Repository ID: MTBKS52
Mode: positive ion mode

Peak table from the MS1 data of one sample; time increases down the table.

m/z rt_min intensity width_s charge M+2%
828.416 13.12 2.2e1 3 - -
827.394 13.12 2.0e1 4 - -
415.238 13.12 1.5e1 6 - -
901.468 13.13 7.5e1 5 2 -
902.460 13.13 6.3e1 3 - -
742.463 13.13 5.7e1 5 - -
659.357 13.13 5.5e1 4 - -
464.215 13.13 4.8e1 5 - -
875.504 13.13 4.6e1 4 - -
143.958 13.13 4.1e1 4 - -
927.428 13.13 3.9e1 6 - -
813.449 13.13 3.4e1 5 - -
869.411 13.13 2.2e1 6 - -
337.144 13.13 2.2e1 6 - -
926.409 13.14 6.0e1 3 - -
271.191 13.14 5.9e1 3 - -
335.147 13.14 3.8e1 3 - -
1029.348 13.14 1.9e1 3 - -
141.959 13.15 3.0e1 4 - -
570.445 13.15 2.6e1 12 - -
113.967 13.16 2.4e1 7 - -
223.987 13.16 1.7e1 7 - -
115.966 13.17 3.2e1 9 - -
279.196 13.18 4.9e1 4 - -
526.425 13.19 2.7e1 4 - -
140.997 13.21 3.3e1 8 - -
158.960 13.21 2.9e1 7 - -
488.161 13.21 1.5e1 4 - -
442.349 13.21 1.5e1 3 - -
457.226 13.23 8.1e1 4 - -
111.519 13.23 4.6e1 64 - -
489.165 13.23 3.5e1 9 - -
870.472 13.23 3.0e1 3 - -
263.235 13.23 8.1e1 8 - -
245.232 13.23 2.2e1 5 - -
418.234 13.24 6.1e1 7 - -
869.486 13.24 6.1e1 6 - -
112.514 13.24 2.0e1 5 - -
184.987 13.25 5.1e1 12 - -
531.372 13.25 3.3e1 4 - -
143.961 13.27 4.1e1 10 - -
591.088 13.27 1.9e1 3 - -
339.283 13.28 2.1e1 4 - -
435.241 13.28 8.4e1 6 - -
243.880 13.28 3.1e1 6 - -
241.883 13.28 2.2e1 3 - -
367.375 13.28 1.6e1 7 - -
493.160 13.29 2.6e1 5 - -
113.961 13.30 2.0e1 9 - -
117.957 13.30 1.7e1 9 - -
823.343 13.31 1.5e1 8 - -
313.272 13.32 2.1e1 3 - -
526.424 13.32 1.8e1 5 - -
457.229 13.33 3.5e1 4 - -
158.962 13.33 2.2e1 7 - -
545.380 13.33 2.2e1 8 - -
482.396 13.33 1.9e1 8 - -
101.067 13.34 1.9e1 5 - -
140.994 13.36 3.0e1 13 - -
749.398 13.37 3.7e1 8 - -
487.352 13.37 3.1e1 5 1 -
100.010 13.38 1.6e1 8 - -
482.406 13.39 2.1e1 3 - -
335.260 13.40 4.9e1 7 - -
184.982 13.40 4.8e1 3 - -
338.282 13.40 4.1e1 4 - -
243.880 13.41 3.2e1 5 - -
115.963 13.41 3.0e1 14 - -
165.988 13.41 1.5e1 10 - -
335.253 13.42 5.2e1 8 - -
245.877 13.42 1.6e1 4 - -
139.986 13.43 6.6e1 10 - -
457.232 13.43 1.9e1 6 - -
112.515 13.44 2.9e1 9 - -
113.960 13.44 2.1e1 5 - -
823.336 13.44 1.6e1 4 - -
101.069 13.45 2.2e1 4 - -
139.990 13.46 6.1e1 3 - -
555.287 13.46 1.5e1 4 - -
366.361 13.47 4.1e1 4 - -
113.015 13.47 2.9e1 37 - -
158.963 13.47 2.5e1 7 - -
113.964 13.47 1.9e1 8 - -
100.009 13.48 1.6e1 4 - -
223.990 13.49 1.5e1 4 - -
531.260 13.50 2.5e1 5 - -
492.274 13.50 3.6e1 8 - -
443.329 13.50 2.9e1 18 - -
474.266 13.51 2.7e1 5 - -
529.375 13.53 8.0e1 3 - -
270.597 13.53 4.4e1 10 - -
291.604 13.53 4.1e1 5 - -
300.981 13.53 3.6e1 6 - -
291.106 13.53 3.2e1 6 - -
579.179 13.53 2.3e1 5 - -
507.245 13.53 2.3e1 7 - -
540.684 13.53 1.9e1 7 - -
339.292 13.53 1.9e1 4 - -
991.538 13.54 6.8e1 8 1 -
449.260 13.54 3.3e1 5 - -
918.496 13.54 3.2e1 4 - -
291.112 13.54 2.9e1 11 - -
1049.422 13.54 1.8e1 7 - -
1048.451 13.54 1.8e1 4 - -
145.952 13.54 1.5e1 8 - -
1022.432 13.55 8.0e1 7 - -
512.717 13.55 3.5e1 7 - -
539.681 13.55 2.8e1 5 - -
779.303 13.55 2.1e1 5 - -
1503.694 13.56 7.2e1 6 1 66
271.091 13.56 6.8e1 11 2 -
578.189 13.56 6.1e1 9 - -
514.299 13.56 4.8e1 4 - -
1025.454 13.56 2.8e1 4 - -
781.805 13.56 2.5e1 6 - -
1121.352 13.56 2.1e1 7 - -
537.681 13.56 1.9e1 6 - -
111.114 13.56 1.6e1 7 - -
624.186 13.56 1.5e1 3 - -
1125.353 13.56 1.5e1 6 - -
537.181 13.56 7.6e1 10 - -
511.721 13.56 6.3e1 6 - -
1019.436 13.56 5.7e1 8 1 -
300.977 13.56 4.3e1 6 - -
543.183 13.56 3.3e1 10 - -
580.202 13.56 3.1e1 5 - -
917.508 13.57 6.8e1 7 - -
512.220 13.57 6.6e1 8 - -
780.305 13.57 3.8e1 4 - -
1024.430 13.57 3.6e1 4 - -
521.222 13.57 2.9e1 8 - -
525.218 13.57 1.5e1 6 - -
336.320 13.58 7.4e1 3 - -
599.399 13.59 3.6e1 3 - -
616.405 13.59 2.8e1 3 - -
889.517 13.59 2.1e1 4 - -
705.841 13.60 2.4e1 6 - -
464.206 13.60 2.2e1 4 - -
547.381 13.60 1.8e1 4 - -
617.423 13.61 1.9e1 5 - -
768.467 13.61 1.8e1 3 - -
182.964 13.61 3.4e1 11 - -
579.186 13.62 1.8e1 4 - -
641.115 13.63 1.9e1 6 - -
115.968 13.63 1.9e1 5 - -
101.071 13.63 1.8e1 5 - -
973.438 13.64 1.5e1 7 - -
115.965 13.65 2.1e1 9 - -
578.194 13.67 3.8e1 4 - -
542.183 13.67 2.2e1 7 - -
617.408 13.70 1.6e1 4 - -
457.235 13.71 2.8e1 6 - -
145.953 13.72 2.0e1 3 - -
541.183 13.72 3.3e1 3 - -
834.587 13.72 2.5e1 5 - -
418.248 13.74 4.0e1 3 - -
333.135 13.75 6.7e1 4 - -
186.978 13.75 3.1e1 8 - -
243.882 13.76 3.2e1 3 - -
335.129 13.76 3.2e1 3 - -
493.153 13.76 1.5e1 4 - -
482.311 13.77 3.9e1 4 - -
418.237 13.78 3.3e1 7 - -
607.249 13.78 5.6e1 3 - -
747.414 13.79 4.5e1 4 - -
781.352 13.80 3.3e1 4 - -
113.016 13.80 3.2e1 7 - -
512.412 13.80 3.0e1 3 - -
115.965 13.80 2.4e1 6 - -
110.018 13.80 2.2e1 33 - -
335.260 13.81 2.2e1 9 - -
256.914 13.81 1.6e1 4 - -
143.957 13.83 4.3e1 8 - -
182.958 13.83 3.2e1 10 - -
101.505 13.83 1.5e1 3 - -
280.258 13.85 3.2e1 3 - -
468.382 13.85 2.8e1 6 - -
457.229 13.85 1.6e1 5 - -
144.982 13.86 1.7e1 3 - -
243.887 13.87 5.0e1 4 - -
545.372 13.88 5.8e1 4 - -
747.423 13.88 2.6e1 4 - -
743.462 13.88 1.5e1 3 - -
340.352 13.89 7.0e1 13 - -
184.986 13.89 6.5e1 31 - -
140.995 13.89 3.6e1 11 - -
385.284 13.89 3.1e1 3 - -
100.011 13.89 2.2e1 15 - -
113.015 13.90 3.4e1 33 - -
340.356 13.91 7.4e1 19 - -
417.240 13.92 6.8e1 7 - -
143.960 13.93 5.9e1 5 - -
223.985 13.93 1.7e1 6 - -
111.519 13.94 6.1e1 75 - -
115.962 13.94 2.8e1 10 - -
112.517 13.95 3.4e1 70 - -
186.977 13.95 3.3e1 11 - -
243.886 13.97 4.9e1 4 - -
341.355 13.97 1.7e1 7 - -
338.279 13.98 1.7e1 6 - -
284.907 13.99 2.6e1 6 - -
110.018 14.00 1.9e1 9 - -
340.360 14.01 5.2e1 6 - -
243.882 14.01 4.5e1 10 - -
182.966 14.01 3.1e1 6 - -
550.377 14.03 3.1e1 5 - -
600.404 14.03 2.8e1 6 - -
601.394 14.03 1.9e1 5 - -
223.986 14.04 2.2e1 5 - -
435.242 14.04 1.7e1 7 - -
243.885 14.07 4.9e1 4 - -
531.390 14.08 1.5e1 4 - -
140.994 14.09 4.2e1 13 - -
142.990 14.09 1.8e1 10 - -
165.989 14.09 1.7e1 8 - -
143.961 14.10 5.4e1 12 - -
243.880 14.10 4.6e1 3 - -
186.979 14.11 3.8e1 6 - -
746.531 14.11 2.0e1 6 - -
206.100 14.11 1.7e1 4 - -
245.226 14.11 3.6e1 3 - -
338.279 14.11 2.3e1 2 - -
411.203 14.11 1.7e1 3 - -
145.955 14.12 2.6e1 7 - -
115.964 14.12 2.5e1 15 - -
158.963 14.12 1.8e1 3 - -
184.985 14.13 5.9e1 6 - -
241.877 14.13 2.0e1 5 - -
141.956 14.14 1.7e1 4 - -
243.885 14.15 4.2e1 12 - -
110.016 14.16 1.8e1 7 - -
443.340 14.16 1.7e1 6 - -
223.166 14.17 2.8e1 3 - -
702.533 14.17 2.3e1 3 - -
457.226 14.17 1.8e1 5 - -
610.363 14.18 7.7e1 4 - -
600.406 14.18 6.8e1 3 1 -
951.516 14.18 2.7e1 3 - -
195.140 14.18 2.7e1 4 - -
491.167 14.18 2.6e1 6 - -
618.421 14.18 2.1e1 3 - -
333.148 14.19 8.6e1 4 - -
947.504 14.19 5.4e1 2 - -
452.375 14.19 3.8e1 5 - -
123.116 14.19 3.7e1 4 - -
715.279 14.19 3.3e1 4 - -
109.102 14.19 3.3e1 5 - -
417.240 14.20 3.8e1 6 1 -
223.990 14.20 2.1e1 6 - -
237.185 14.20 2.0e1 5 - -
223.986 14.21 2.7e1 9 - -
1047.586 14.21 2.0e1 6 - -
263.230 14.21 1.9e1 6 - -
615.384 14.22 1.7e1 4 - -
182.961 14.23 3.5e1 12 - -
811.516 14.24 6.9e1 3 1 -
184.988 14.24 6.1e1 6 - -
489.353 14.24 3.5e1 7 - -
499.322 14.24 2.7e1 3 - -
551.421 14.25 8.0e1 4 - -
806.376 14.25 6.6e1 7 - -
1443.885 14.25 5.6e1 3 - -
765.366 14.25 5.6e1 4 - -
738.918 14.25 4.5e1 7 - -
650.396 14.25 4.0e1 3 - -
725.387 14.25 2.6e1 3 - -
668.387 14.25 2.4e1 6 - -
706.367 14.25 1.6e1 5 - -
815.372 14.26 8.1e1 6 - -
736.433 14.26 6.9e1 4 - -
707.388 14.26 6.0e1 5 1 -
741.915 14.26 5.7e1 4 - -
867.298 14.26 5.7e1 5 - -
649.394 14.26 5.5e1 7 - -
487.332 14.26 4.2e1 7 - -
869.287 14.26 3.4e1 5 - -
695.451 14.26 3.1e1 5 - -
726.395 14.26 3.1e1 3 - -
253.182 14.26 2.8e1 4 - -
754.493 14.26 2.7e1 4 - -
727.384 14.26 2.6e1 3 - -
1094.147 14.26 2.2e1 4 - -
269.168 14.26 2.0e1 3 - -
817.380 14.26 1.9e1 5 - -
488.351 14.26 1.8e1 4 - -
506.353 14.26 1.6e1 5 - -
768.366 14.27 5.6e1 5 - -
832.284 14.27 2.7e1 5 - -
614.470 14.27 2.2e1 4 - -
142.987 14.28 1.6e1 4 - -
243.889 14.29 3.7e1 5 - -
336.264 14.30 3.7e1 3 - -
650.388 14.30 2.8e1 3 - -
506.338 14.30 1.8e1 3 - -
628.355 14.30 1.6e1 2 - -
808.377 14.30 1.5e1 3 - -
815.385 14.31 7.4e1 6 - -
743.508 14.31 7.1e1 3 - -
758.507 14.31 6.1e1 3 - -
769.375 14.31 4.8e1 3 - -
1443.916 14.31 3.7e1 3 - -
261.218 14.31 3.0e1 3 - -
868.304 14.31 2.1e1 3 - -
598.391 14.32 4.9e1 3 - -
625.322 14.32 3.7e1 3 - -
1193.719 14.32 2.0e1 4 - -
245.880 14.32 1.6e1 8 - -
573.385 14.33 7.9e1 3 1 -
317.209 14.33 4.9e1 3 - -
626.326 14.33 3.8e1 4 - -
264.238 14.33 3.0e1 4 - -
526.428 14.33 1.6e1 8 - -
673.412 14.34 6.1e1 4 - -
143.963 14.34 5.3e1 7 - -
245.223 14.34 4.5e1 4 - -
417.240 14.34 3.4e1 8 - -
338.270 14.34 2.4e1 5 - -
654.399 14.34 2.1e1 2 - -
632.401 14.34 1.5e1 5 - -
184.985 14.35 5.7e1 5 - -
141.984 14.35 4.2e1 5 - -
167.106 14.35 3.0e1 5 - -
143.959 14.36 5.0e1 27 - -
186.978 14.38 2.9e1 4 - -
223.988 14.38 2.2e1 8 - -
241.882 14.40 1.9e1 5 - -
269.090 14.41 2.2e1 3 - -
165.989 14.42 2.0e1 10 - -
141.980 14.43 4.7e1 5 - -
142.993 14.43 1.8e1 6 - -
640.119 14.43 1.8e1 5 - -
686.123 14.43 1.5e1 5 - -
184.982 14.44 5.7e1 5 - -
313.268 14.45 3.0e1 2 - -
417.244 14.45 1.9e1 4 - -
532.369 14.45 1.6e1 4 - -
542.181 14.47 4.6e1 17 - -
780.303 14.47 2.9e1 4 - -
639.115 14.48 4.6e1 12 - -
501.217 14.48 1.7e1 4 - -
511.725 14.49 6.2e1 3 - -
502.711 14.49 4.8e1 5 1 -
989.511 14.49 2.8e1 6 1 -
514.307 14.49 2.6e1 3 - -
570.326 14.49 1.7e1 5 - -
290.607 14.49 8.3e1 11 - -
537.184 14.49 6.1e1 19 1 -
685.106 14.49 3.9e1 14 - -
493.208 14.49 3.8e1 6 - -
968.533 14.49 2.8e1 6 - -
539.675 14.49 2.7e1 7 - -
1025.436 14.49 2.6e1 4 - -
494.194 14.49 2.0e1 13 - -
917.515 14.49 1.7e1 7 - -
512.223 14.50 7.0e1 5 2 -
781.319 14.50 3.7e1 3 - -
269.089 14.50 2.4e1 4 - -
1123.361 14.50 2.4e1 8 - -
580.199 14.50 2.1e1 6 - -
779.313 14.50 1.9e1 7 - -
503.213 14.51 5.5e1 15 2 -
1024.450 14.51 5.2e1 6 - -
1505.711 14.51 4.8e1 4 - -
1121.370 14.51 3.2e1 4 - -
540.676 14.51 2.7e1 3 - -
613.213 14.51 2.7e1 11 - -
452.381 14.51 2.6e1 8 - -
484.277 14.52 5.2e1 3 - -
1121.351 14.52 3.3e1 12 - -
1506.688 14.52 2.8e1 7 - -
469.112 14.52 2.0e1 5 - -
144.984 14.52 1.7e1 3 - -
780.298 14.53 3.3e1 3 - -
1020.435 14.53 2.1e1 6 - -
1503.700 14.54 6.7e1 9 - -
493.217 14.54 3.3e1 7 - -
781.806 14.54 2.6e1 4 - -
522.226 14.54 1.6e1 6 - -
566.548 14.54 1.6e1 6 - -
270.593 14.54 7.8e1 4 - -
291.605 14.54 4.5e1 18 - -
272.095 14.54 3.3e1 5 - -
1122.367 14.54 1.9e1 3 - -
1507.690 14.54 1.5e1 4 - -
503.221 14.55 5.6e1 4 - -
536.179 14.55 4.6e1 16 - -
529.148 14.55 1.7e1 5 - -
502.711 14.56 5.3e1 5 - -
433.227 14.56 4.9e1 13 - -
512.714 14.56 3.3e1 3 - -
758.484 14.56 2.7e1 4 - -
764.443 14.56 2.4e1 5 - -
772.513 14.56 2.2e1 4 - -
808.250 14.56 1.6e1 4 - -
763.445 14.57 6.2e1 6 1 -
521.221 14.57 4.5e1 15 - -
685.117 14.57 3.8e1 3 - -
781.309 14.57 3.5e1 3 - -
579.178 14.57 2.3e1 4 - -
526.519 14.57 2.0e1 4 - -
